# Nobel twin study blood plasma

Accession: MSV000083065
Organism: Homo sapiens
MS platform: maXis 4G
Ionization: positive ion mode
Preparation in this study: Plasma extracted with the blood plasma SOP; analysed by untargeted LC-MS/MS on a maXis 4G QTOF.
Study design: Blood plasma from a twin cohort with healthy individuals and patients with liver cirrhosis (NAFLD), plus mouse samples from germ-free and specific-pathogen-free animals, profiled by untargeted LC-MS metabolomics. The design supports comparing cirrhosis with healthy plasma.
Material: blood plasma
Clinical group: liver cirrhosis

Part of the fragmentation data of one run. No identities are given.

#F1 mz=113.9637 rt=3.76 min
{113.9651, 999};{108.0115, 94};{97.1039, 144};{82.9975, 120};{81.9958, 91}

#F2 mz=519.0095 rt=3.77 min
{507.4991, 999};{502.3500, 168};{498.9992, 191};{498.4943, 777};{489.5170, 180};{477.0645, 168};{452.4952, 199};{442.4967, 176};{425.1809, 180};{415.2523, 180};{361.1317, 176};{330.6561, 207};{296.2032, 168};{223.0946, 168}

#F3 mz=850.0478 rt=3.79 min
{850.0468, 361};{810.0136, 89};{809.0093, 274};{807.9987, 999};{675.9886, 50};{583.9792, 42};{563.9662, 57};{431.9507, 61};{317.9400, 55};{299.9279, 66};{247.9337, 83};{245.9382, 64};{212.9152, 49}

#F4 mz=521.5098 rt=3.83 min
{507.9973, 438};{507.4997, 995};{498.4946, 999};{447.1988, 205};{424.4870, 228};{423.9852, 214};{408.9374, 201};{392.2282, 201};{389.1046, 287};{353.3837, 224};{290.8818, 228};{233.9044, 237};{222.9279, 210};{185.0536, 219}

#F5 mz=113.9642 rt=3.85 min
{113.9645, 999};{112.0288, 365};{102.0112, 101};{100.0263, 216};{96.0428, 82};{91.9460, 125};{90.9493, 130}

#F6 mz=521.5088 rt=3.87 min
{508.5007, 128};{507.4996, 852};{507.4247, 118};{498.4954, 999};{498.0328, 128};{481.0053, 175};{364.8676, 124};{364.2216, 153};{271.2442, 124};{268.9490, 118};{175.9906, 185};{172.9879, 131};{169.0636, 128};{150.9355, 118}

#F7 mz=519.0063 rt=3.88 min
{508.0010, 460};{507.4979, 999};{498.9922, 289};{498.4959, 574};{460.1029, 175};{454.9436, 190};{451.9584, 148};{451.1981, 152};{422.1750, 144};{419.2616, 163};{413.4285, 152};{300.1352, 144};{222.9944, 167};{203.1065, 140}

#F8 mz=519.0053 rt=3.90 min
{508.0064, 168};{507.4972, 491};{498.4946, 999};{498.1173, 152};{467.7152, 146};{451.5060, 133};{442.4836, 371};{434.8857, 136};{433.9340, 133};{341.1619, 165};{298.9986, 130};{205.1379, 174};{151.0860, 130};{103.0787, 155}

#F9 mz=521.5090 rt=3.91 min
{519.1885, 114};{516.5096, 112};{507.4969, 999};{504.2945, 104};{498.7294, 127};{498.4901, 691};{433.9382, 129};{345.1474, 123};{327.2392, 133};{317.2202, 133};{231.0925, 100};{227.1417, 129};{111.0710, 100};{95.0105, 172}

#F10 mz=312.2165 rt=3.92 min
{312.2156, 999};{253.1474, 78};{253.1086, 62};{225.1015, 76};{199.9110, 75};{197.8842, 61};{197.0777, 94};{192.9021, 69};{183.0130, 68};{176.9514, 95};{151.1107, 68};{123.1159, 90};{109.0993, 68};{85.0302, 371}

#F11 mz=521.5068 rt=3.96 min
{516.5119, 201};{507.5096, 313};{498.4935, 999};{489.6610, 133};{471.5301, 133};{442.9884, 144};{442.4884, 117};{344.3459, 122};{285.1172, 122};{282.8908, 114};{273.1047, 120};{245.8980, 112};{217.1053, 166};{174.0757, 122}

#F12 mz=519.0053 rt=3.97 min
{517.1623, 142};{512.5165, 184};{507.4966, 999};{498.9956, 251};{498.4966, 648};{467.1286, 181};{419.0639, 166};{410.9261, 145};{359.0302, 142};{320.9119, 184};{258.9995, 195};{236.9624, 142};{174.8768, 174};{173.0943, 177}

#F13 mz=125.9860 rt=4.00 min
{124.0364, 162};{115.0302, 176};{112.0390, 152};{99.0424, 86};{84.9598, 999};{75.0284, 179}

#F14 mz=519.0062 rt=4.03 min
{507.4981, 311};{498.4899, 999};{477.1680, 165};{464.6986, 188};{451.4921, 266};{433.9453, 146};{423.5131, 201};{370.8149, 188};{359.9281, 143};{351.1565, 211};{320.9594, 156};{217.0462, 143};{179.0057, 178};{145.0256, 169}

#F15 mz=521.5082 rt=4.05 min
{508.5089, 164};{508.0004, 122};{507.6696, 111};{507.4972, 999};{498.4940, 339};{454.9399, 111};{451.4982, 204};{427.9295, 111};{410.0390, 167};{328.9582, 109};{325.1742, 125};{318.8528, 178};{177.1280, 117};{164.9232, 193}

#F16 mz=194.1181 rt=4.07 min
{194.1158, 999};{180.0970, 213};{171.0812, 165};{170.9155, 209};{169.9855, 189};{168.0464, 184};{162.9500, 165};{146.9933, 155};{135.0404, 218};{119.9502, 184};{101.0517, 213};{98.9863, 170};{95.0477, 189};{82.0916, 136}

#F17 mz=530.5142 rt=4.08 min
{528.2610, 200};{507.5118, 140};{480.9849, 131};{474.9598, 117};{383.0103, 117};{368.1137, 134};{307.1027, 128};{265.0458, 163};{241.9867, 128};{237.1124, 143};{197.0802, 999};{173.1318, 163};{119.0871, 120};{114.9553, 154}

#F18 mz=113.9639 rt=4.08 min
{113.9644, 999};{97.0306, 123}

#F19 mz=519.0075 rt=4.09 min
{508.5125, 340};{508.0042, 408};{507.4998, 999};{498.4914, 727};{481.8765, 184};{473.9647, 172};{453.9623, 172};{442.4941, 204};{393.0154, 188};{339.9768, 248};{304.0143, 176};{298.0857, 204};{256.1310, 188};{241.0037, 212}

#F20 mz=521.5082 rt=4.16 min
{516.5007, 181};{508.0292, 255};{507.9961, 309};{507.5006, 640};{498.9941, 340};{498.4888, 999};{485.5443, 197};{462.9394, 154};{442.4840, 147};{437.2150, 177};{411.0681, 162};{403.7834, 174};{339.1799, 162};{190.9161, 193}

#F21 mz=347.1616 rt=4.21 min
{347.1636, 999};{345.1948, 248};{344.9807, 205};{318.0176, 178};{307.2051, 287};{305.1471, 194};{231.1079, 318};{217.1163, 174};{160.0986, 248};{158.2054, 194};{156.9948, 197};{148.0757, 445};{85.0324, 201};{80.9475, 267}

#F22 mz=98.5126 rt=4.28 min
{96.0088, 421};{95.0105, 175};{88.0268, 170};{87.0041, 999};{85.0242, 294};{82.9981, 199};{80.9771, 123};{78.0014, 223};{76.0163, 298}

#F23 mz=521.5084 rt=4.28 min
{519.0214, 129};{516.5066, 112};{508.0014, 204};{507.5013, 999};{499.0070, 115};{498.4949, 540};{439.0067, 108};{433.9443, 119};{431.9549, 115};{395.9830, 112};{315.0981, 122};{288.9330, 108};{250.9126, 110};{192.9786, 105}

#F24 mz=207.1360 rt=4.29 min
{207.1368, 999};{193.0731, 86};{190.9992, 83};{189.9920, 98};{166.9807, 63};{163.1174, 86};{151.1476, 124};{148.0140, 121};{126.9925, 95};{124.0401, 147};{124.0159, 69};{95.0480, 95};{84.9605, 155};{83.0865, 83}

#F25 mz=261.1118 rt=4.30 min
{261.1111, 999};{248.1271, 41};{233.0400, 37};{225.1190, 45};{222.0684, 38};{217.9659, 43};{197.9688, 39};{197.0072, 50};{195.9948, 43};{194.0969, 53};{192.9636, 39};{145.0691, 108};{135.0796, 38};{113.0608, 37}

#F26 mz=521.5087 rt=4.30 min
{515.7706, 91};{508.0014, 401};{507.5023, 999};{506.0738, 80};{505.0830, 80};{498.6656, 99};{498.5042, 253};{432.9508, 87};{345.1646, 89};{334.9959, 101};{290.9487, 87};{260.9366, 85};{232.9897, 80};{125.9928, 87}

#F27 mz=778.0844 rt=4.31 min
{736.0349, 323};{693.9915, 999};{574.7480, 123};{515.0971, 163};{465.0774, 145};{449.9594, 138};{338.9298, 178};{306.7866, 120};{297.9291, 154};{228.9086, 178};{199.0834, 129};{195.0164, 126};{164.9157, 172};{86.0929, 129}

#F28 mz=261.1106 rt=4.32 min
{261.1113, 999};{244.0568, 37};{234.1057, 43};{233.0067, 45};{227.0708, 45};{219.0657, 48};{214.1214, 46};{201.1276, 50};{200.9687, 54};{185.9894, 42};{179.1091, 55};{153.9549, 47};{145.0660, 69};{117.9957, 38}

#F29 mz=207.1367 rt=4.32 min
{207.1371, 999};{189.0172, 80};{184.9943, 70};{184.9559, 77};{179.0204, 90};{171.1069, 125};{167.0495, 75};{150.0128, 100};{147.0466, 92};{145.0594, 95};{125.9889, 185};{125.0209, 102};{120.9776, 37};{84.9592, 47}

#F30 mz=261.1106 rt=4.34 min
{261.1094, 999};{246.9404, 137};{225.1791, 97};{221.0282, 117};{218.9428, 74};{190.0998, 88};{185.1915, 94};{177.0130, 123};{176.9790, 80};{167.9827, 91};{161.9943, 106};{158.9725, 106};{91.0552, 97};{82.0261, 91}

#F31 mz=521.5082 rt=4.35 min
{516.4992, 254};{508.0057, 306};{507.4956, 999};{499.4966, 198};{498.9928, 421};{498.5058, 212};{480.4917, 181};{462.7924, 132};{452.0049, 185};{442.6536, 174};{348.9816, 185};{328.2261, 306};{243.2786, 129};{221.1397, 178}

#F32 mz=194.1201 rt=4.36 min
{194.1178, 999};{176.0517, 133};{170.9769, 103};{159.0103, 100};{152.1373, 129};{150.0109, 107};{145.0313, 136};{140.9528, 136};{137.0950, 184};{135.9628, 122};{135.0435, 103};{134.9856, 103};{121.0744, 133};{87.0444, 92}

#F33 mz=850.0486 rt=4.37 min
{850.0481, 263};{809.0001, 207};{807.9970, 999};{245.9392, 100};{236.9672, 45}

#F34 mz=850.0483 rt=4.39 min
{850.0480, 251};{810.0191, 66};{809.0079, 165};{807.9994, 999};{655.9604, 43};{247.9399, 57};{245.9341, 58};{236.9597, 68}

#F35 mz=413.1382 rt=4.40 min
{401.7216, 92};{362.7237, 128};{334.9644, 110};{317.8808, 90};{296.1551, 87};{294.8878, 130};{272.2097, 87};{254.2022, 107};{250.0795, 85};{210.8997, 81};{207.0570, 114};{157.0452, 94};{142.9416, 999};{115.9769, 85}

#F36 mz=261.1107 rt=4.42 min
{261.1105, 999};{243.1038, 89};{227.0197, 56};{226.1957, 55};{226.0947, 66};{203.9966, 67};{200.0305, 61};{193.0747, 67};{174.9779, 52};{145.0649, 146};{131.0035, 58};{108.9972, 72};{88.0732, 70};{76.0767, 69}

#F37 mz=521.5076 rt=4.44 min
{507.9944, 319};{507.8753, 177};{507.4971, 999};{503.2258, 169};{498.9942, 357};{498.7259, 165};{498.4951, 738};{489.2146, 165};{452.0067, 165};{412.0852, 169};{262.1925, 150};{229.9268, 146};{207.0716, 204};{76.9829, 142}

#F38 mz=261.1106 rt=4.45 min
{261.1125, 999};{240.9406, 59};{192.8874, 41};{185.9841, 39};{179.0430, 55};{175.0278, 59};{171.1109, 52};{160.9912, 43};{145.0659, 44};{131.0475, 45};{120.0665, 39};{104.1019, 39};{95.0854, 48};{81.0705, 39}

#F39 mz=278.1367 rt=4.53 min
{278.1399, 999};{257.1833, 68};{255.1217, 75};{238.0370, 54};{237.1110, 64};{235.0379, 59};{231.9380, 54};{218.1772, 73};{218.1182, 64};{204.0718, 76};{187.0422, 87};{136.1123, 80};{115.0240, 59};{85.0654, 61}

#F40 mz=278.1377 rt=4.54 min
{278.1364, 999};{271.0874, 167};{253.0778, 207};{236.8233, 95};{215.9831, 118};{194.8672, 118};{191.1095, 89};{176.0811, 158};{153.0594, 101};{153.0167, 101};{128.9843, 104};{115.0526, 104};{109.1036, 101};{80.9426, 118}

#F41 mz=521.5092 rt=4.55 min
{507.9962, 466};{507.4962, 999};{498.9887, 244};{498.4991, 843};{453.4750, 275};{430.5052, 213};{319.2421, 191};{285.0728, 333};{259.0957, 200};{235.0730, 280};{229.8707, 209};{200.0688, 195};{184.0702, 226};{165.0963, 240}

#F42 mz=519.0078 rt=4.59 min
{510.9455, 113};{510.4930, 132};{507.9979, 308};{507.4954, 999};{504.0389, 138};{498.9836, 314};{498.4902, 870};{493.9308, 121};{448.8830, 187};{446.1522, 149};{408.1283, 138};{395.4743, 121};{303.0742, 143};{184.9643, 121}

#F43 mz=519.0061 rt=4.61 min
{516.2819, 142};{507.9991, 254};{507.5004, 970};{505.3141, 142};{498.4948, 999};{404.9886, 142};{357.0611, 160};{310.8388, 138};{309.1198, 138};{283.9943, 145};{270.1925, 153};{246.9249, 203};{213.1626, 142};{98.9764, 167}

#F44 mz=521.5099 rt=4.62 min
{519.0118, 126};{509.1241, 203};{507.5039, 999};{499.1499, 218};{499.0047, 146};{498.4943, 724};{461.1139, 129};{438.0352, 157};{395.4846, 172};{354.9768, 120};{250.0534, 123};{198.9630, 160};{175.9883, 123};{127.0385, 120}

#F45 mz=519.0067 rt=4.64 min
{517.0136, 140};{516.5009, 334};{508.4999, 201};{508.0007, 185};{507.4967, 999};{498.9863, 169};{498.4859, 292};{398.4882, 162};{344.2102, 165};{302.0676, 172};{298.0114, 136};{227.1385, 149};{196.0522, 208};{95.0097, 169}

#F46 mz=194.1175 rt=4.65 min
{191.0020, 672};{178.0263, 615};{177.0899, 423};{177.0511, 480};{173.0294, 538};{151.9365, 519};{151.1229, 653};{149.1347, 864};{135.0643, 595};{130.9936, 615};{111.0445, 999}

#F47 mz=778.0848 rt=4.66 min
{761.2824, 159};{760.6689, 230};{731.6882, 999};{694.9902, 313};{693.9880, 586};{633.7711, 235};{448.8590, 190};{379.9533, 157};{350.9809, 244};{323.9651, 349};{297.9338, 218};{259.9538, 169};{223.0603, 152};{197.0607, 161}

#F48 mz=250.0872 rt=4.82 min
{250.0850, 593};{245.9739, 87};{233.0783, 110};{232.0779, 999};{210.1900, 85};{204.0803, 351};{203.0761, 120};{178.0581, 73};{177.0266, 93};{176.0617, 238};{174.0545, 71};{151.1535, 79};{105.0329, 116};{83.0824, 77}

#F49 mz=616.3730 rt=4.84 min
{616.3666, 999};{547.2085, 110};{440.3294, 120};{403.3268, 335};{385.3123, 127};{371.9677, 118};{367.3058, 166};{358.0841, 162};{293.1868, 113};{274.9389, 103};{233.1186, 105};{212.9157, 169};{173.1386, 110};{85.0282, 186}

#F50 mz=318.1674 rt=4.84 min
{318.1694, 999};{266.0762, 119};{258.1430, 317};{236.1723, 129};{229.0483, 125};{225.0394, 228};{216.9680, 122};{203.0615, 122};{190.9865, 152};{164.9311, 142};{123.1194, 122};{114.9212, 122};{105.8524, 119};{81.0712, 152}

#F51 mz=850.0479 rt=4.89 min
{850.0419, 260};{809.9973, 55};{809.0021, 238};{807.9996, 999};{675.9835, 61};{370.9743, 41};{319.9370, 61};{299.9336, 70};{245.9399, 53};{227.9271, 41};{175.9900, 44};{87.0988, 47}

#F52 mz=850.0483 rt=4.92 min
{850.0608, 190};{809.0055, 163};{808.0000, 999};{675.9904, 54};{563.9655, 42};{299.9307, 54};{246.9209, 42};{245.9387, 45};{236.9638, 45};{228.9086, 49};{227.9310, 46};{168.9985, 44}

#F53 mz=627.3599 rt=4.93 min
{608.3511, 134};{590.3389, 152};{451.3268, 228};{450.3235, 548};{433.3213, 306};{432.3122, 902};{415.3065, 344};{414.3021, 999};{399.3294, 103};{381.3245, 145};{357.2847, 151};{340.2690, 100};{339.2709, 300};{322.2597, 139}

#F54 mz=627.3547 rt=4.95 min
{624.0322, 530};{432.3039, 975};{430.1777, 212};{415.3009, 999};{414.2990, 966};{339.2403, 257};{332.2270, 204};{315.0953, 192};{297.2572, 188};{279.2148, 179};{238.1391, 200};{175.1442, 192};{157.0999, 249};{81.0704, 188}

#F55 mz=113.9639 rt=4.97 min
{113.9652, 999};{110.0163, 192};{103.0226, 162};{96.9969, 122}

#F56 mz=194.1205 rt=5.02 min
{194.1192, 999};{191.0892, 273};{157.0312, 114};{152.0845, 125};{151.1510, 133};{151.1212, 133};{150.0902, 125};{150.0136, 182};{147.0481, 125};{135.0449, 186};{135.0340, 148};{133.0973, 156};{131.9810, 140};{125.1009, 125}

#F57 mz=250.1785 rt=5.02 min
{250.1805, 999};{227.9274, 107};{213.0253, 153};{211.0302, 156};{201.0385, 128};{188.0440, 186};{187.0327, 247};{157.0081, 116};{135.0841, 144};{125.0928, 128};{121.1024, 104};{118.0936, 107};{105.0350, 104};{101.0576, 110}

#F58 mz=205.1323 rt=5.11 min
{205.1337, 999};{196.1247, 72};{189.0904, 98};{187.0137, 162};{179.1249, 61};{178.1277, 353};{175.9763, 61};{163.1168, 64};{162.0084, 87};{160.0035, 101};{145.1001, 93};{131.0855, 96};{119.0239, 84};{81.0664, 107}

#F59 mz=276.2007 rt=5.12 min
{276.2044, 120};{266.0446, 79};{261.1751, 85};{260.1843, 250};{259.1705, 999};{184.0689, 97};{181.1568, 118};{168.9895, 79};{164.1581, 74};{163.1500, 186};{147.0833, 91};{143.0050, 74};{123.1136, 74};{121.1012, 83}

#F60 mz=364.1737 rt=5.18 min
{364.1746, 999};{362.2463, 63};{299.1836, 54};{287.1921, 57};{265.0944, 55};{249.1513, 94};{242.9183, 64};{233.1889, 140};{209.0485, 73};{204.0647, 55};{189.0509, 60};{149.0991, 54};{141.0912, 58};{140.0247, 58}
